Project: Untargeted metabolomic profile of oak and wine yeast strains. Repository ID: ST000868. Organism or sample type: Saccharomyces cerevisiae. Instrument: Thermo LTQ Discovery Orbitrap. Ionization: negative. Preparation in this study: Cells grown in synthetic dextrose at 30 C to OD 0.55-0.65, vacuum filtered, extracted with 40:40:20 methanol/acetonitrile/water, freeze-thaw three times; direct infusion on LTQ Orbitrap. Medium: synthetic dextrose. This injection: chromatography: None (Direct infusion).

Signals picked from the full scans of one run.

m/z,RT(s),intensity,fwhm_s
655.002,28,2.5e5,3
163.812,28,1.2e5,9
163.807,28,8.3e4,4
72.797,28,5.5e4,4
163.742,28,4.2e4,4
655.416,28,2.2e5,3
655.284,29,3.9e5,7
163.821,29,1.2e5,2
163.779,29,9.7e4,5
72.803,29,8.4e4,7
72.795,29,5.6e4,4
163.748,29,9.0e4,6
163.796,29,6.6e4,5
104.044,29,3.8e4,12
196.435,29,3.0e4,9
198.986,29,2.9e4,4
326.599,30,2.0e5,5
72.801,30,8.0e4,12
72.818,30,7.4e4,10
72.809,30,4.3e4,15
655.308,30,3.3e5,3
163.783,30,8.8e4,7
72.800,30,7.8e4,9
163.810,30,7.7e4,4
163.834,30,4.7e4,3
655.406,31,2.8e5,3
655.527,31,2.6e5,3
163.940,31,5.9e4,2
180.989,31,2.6e4,6
326.559,31,1.4e5,1
163.925,31,9.0e4,3
72.855,31,6.6e4,2
163.912,31,6.6e4,2
163.939,31,6.5e4,3
72.834,31,6.2e4,8
72.838,31,5.8e4,3
72.851,31,5.7e4,3
163.907,31,5.2e4,6
91.040,31,4.3e4,13
655.700,32,3.0e5,3
326.570,32,2.0e5,2
655.853,32,1.8e5,4
163.921,32,8.8e4,4
785.932,32,5.2e4,11
93.035,32,3.2e4,2
656.212,32,3.4e5,3
655.959,32,3.2e5,5
655.925,32,2.5e5,2
655.898,32,1.4e5,4
656.070,32,1.2e5,3
72.877,32,3.8e4,2
182.931,32,3.8e4,6
72.888,32,3.4e4,3
655.450,33,2.0e5,3
163.862,33,8.9e4,3
134.916,33,2.9e4,4
655.512,33,4.1e5,12
163.866,33,1.1e5,10
72.818,33,5.7e4,16
72.792,33,4.6e4,5
281.249,33,3.6e4,5
163.755,33,3.3e4,3
139.017,33,2.9e4,5
655.828,34,3.8e5,5
655.713,34,2.7e5,8
655.040,34,1.5e5,3
655.988,34,1.4e5,5
656.050,34,1.2e5,2
72.782,34,3.1e4,3
655.116,34,2.0e5,2
654.981,34,9.4e4,4
163.775,34,6.8e4,3
72.795,34,6.3e4,3
163.766,34,5.3e4,3
72.797,34,3.3e4,3
72.788,34,2.7e4,2
81.644,34,2.5e4,4
163.791,35,6.8e4,3
163.851,35,6.0e4,8
72.774,35,5.0e4,3
72.803,35,4.7e4,6
293.180,35,4.5e4,6
72.785,35,4.3e4,6
655.386,35,3.5e5,8
72.853,35,4.9e4,6
137.028,35,3.3e4,5
655.755,36,3.2e5,4
655.875,36,2.2e5,3
163.920,36,8.7e4,3
196.484,36,4.2e4,16
72.857,36,4.1e4,6
93.035,36,3.5e4,3
59.050,36,2.4e5,9
72.860,36,4.7e4,4
337.205,36,3.2e4,4
81.641,36,3.0e4,3
655.484,37,3.6e5,9
655.663,37,2.7e5,7
326.559,37,1.6e5,6
72.823,37,8.0e4,10
